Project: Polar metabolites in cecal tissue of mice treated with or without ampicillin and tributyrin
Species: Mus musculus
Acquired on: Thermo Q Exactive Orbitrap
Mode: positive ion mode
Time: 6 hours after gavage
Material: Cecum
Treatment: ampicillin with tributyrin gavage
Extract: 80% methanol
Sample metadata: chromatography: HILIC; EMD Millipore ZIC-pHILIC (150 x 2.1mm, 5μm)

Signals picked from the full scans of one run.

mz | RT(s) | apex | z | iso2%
471.137 | 624 | 1.2e5 | 1 | 8
72.981 | 626 | 3.4e5 | - | -
60.081 | 626 | 1.1e5 | - | -
219.134 | 626 | 1.0e5 | - | -
179.131 | 626 | 8.9e4 | - | -
168.077 | 626 | 7.1e4 | - | -
371.148 | 626 | 6.4e4 | - | -
214.127 | 626 | 5.5e4 | - | -
166.107 | 628 | 5.2e5 | 1 | -
260.053 | 628 | 3.7e5 | - | -
201.052 | 628 | 3.3e5 | - | -
124.087 | 628 | 1.7e5 | - | -
280.139 | 628 | 1.5e5 | - | -
126.055 | 628 | 1.5e5 | - | -
171.149 | 628 | 8.6e4 | - | -
134.031 | 628 | 8.1e4 | - | -
195.123 | 628 | 7.6e4 | - | -
103.123 | 628 | 7.5e4 | - | -
127.015 | 628 | 7.3e4 | - | -
200.103 | 628 | 5.3e4 | - | -
151.058 | 629 | 5.1e5 | - | -
61.011 | 629 | 4.1e5 | - | -
153.057 | 629 | 1.7e5 | - | -
87.026 | 629 | 1.4e5 | - | -
147.076 | 629 | 1.2e5 | - | -
209.069 | 629 | 1.2e5 | - | -
155.075 | 629 | 8.6e4 | - | -
135.044 | 629 | 8.6e4 | - | -
130.123 | 629 | 8.4e4 | - | -
96.044 | 629 | 7.6e4 | - | -
124.059 | 629 | 7.5e4 | - | -
115.050 | 629 | 6.2e4 | - | -
114.128 | 629 | 6.2e4 | - | -
110.060 | 629 | 5.4e4 | - | -
192.011 | 629 | 5.3e4 | - | -
150.118 | 629 | 5.2e4 | - | -
182.165 | 629 | 5.1e4 | - | -
525.340 | 630 | 5.2e4 | 1 | -
190.013 | 631 | 6.9e5 | - | -
56.050 | 631 | 6.0e5 | - | -
158.068 | 631 | 5.1e5 | - | -
243.053 | 631 | 4.9e5 | 1 | -
174.039 | 631 | 4.6e5 | - | -
244.079 | 631 | 4.1e5 | - | -
72.982 | 631 | 2.9e5 | - | -
227.079 | 631 | 1.6e5 | - | -
152.071 | 631 | 1.4e5 | - | -
60.057 | 631 | 1.1e5 | - | -
204.028 | 631 | 9.7e4 | - | -
213.094 | 631 | 8.5e4 | - | -
223.034 | 631 | 8.2e4 | - | -
267.059 | 631 | 6.9e4 | - | -
63.017 | 631 | 6.7e4 | - | -
356.146 | 631 | 6.1e4 | - | -
194.022 | 631 | 6.0e4 | - | -
262.176 | 631 | 5.0e4 | - | -
155.069 | 633 | 5.2e5 | - | -
151.055 | 633 | 2.0e5 | - | -
125.071 | 633 | 1.6e5 | - | -
159.092 | 633 | 1.1e5 | - | -
107.065 | 633 | 1.1e5 | - | -
230.186 | 633 | 9.7e4 | - | -
191.085 | 633 | 9.0e4 | - | -
361.146 | 633 | 8.5e4 | - | -
157.072 | 633 | 8.4e4 | - | -
130.065 | 633 | 6.5e4 | - | -
417.245 | 633 | 6.3e4 | - | -
149.999 | 633 | 6.0e4 | - | -
105.052 | 633 | 5.2e4 | - | -
111.059 | 633 | 5.0e4 | - | -
416.185 | 635 | 1.2e5 | - | -
98.071 | 635 | 1.2e5 | - | -
146.118 | 635 | 9.6e4 | - | -
196.097 | 635 | 9.5e4 | - | -
122.081 | 635 | 9.3e4 | - | -
178.123 | 635 | 8.3e4 | - | -
129.066 | 635 | 7.7e4 | - | -
140.044 | 635 | 6.4e4 | - | -
388.190 | 635 | 6.2e4 | - | -
119.016 | 635 | 6.0e4 | - | -
409.187 | 635 | 5.6e4 | - | -
158.076 | 635 | 5.5e4 | - | -
194.118 | 637 | 5.3e5 | - | -
245.150 | 637 | 2.0e5 | - | -
246.095 | 637 | 1.3e5 | - | -
102.066 | 637 | 8.4e4 | - | -
132.081 | 637 | 7.1e4 | - | -
201.039 | 637 | 7.1e4 | - | -
253.122 | 637 | 6.6e4 | - | -
146.060 | 637 | 6.3e4 | - | -
265.035 | 637 | 6.1e4 | - | -
131.162 | 637 | 5.3e4 | - | -
212.187 | 637 | 5.0e4 | - | -
467.189 | 637 | 1.8e5 | 1 | 4
483.163 | 637 | 1.8e5 | 1 | 8
148.061 | 639 | 1.6e5 | - | -
249.061 | 639 | 1.1e5 | - | -
120.102 | 639 | 9.4e4 | - | -
188.103 | 639 | 8.0e4 | - | -
678.277 | 639 | 1.7e5 | 1 | 9
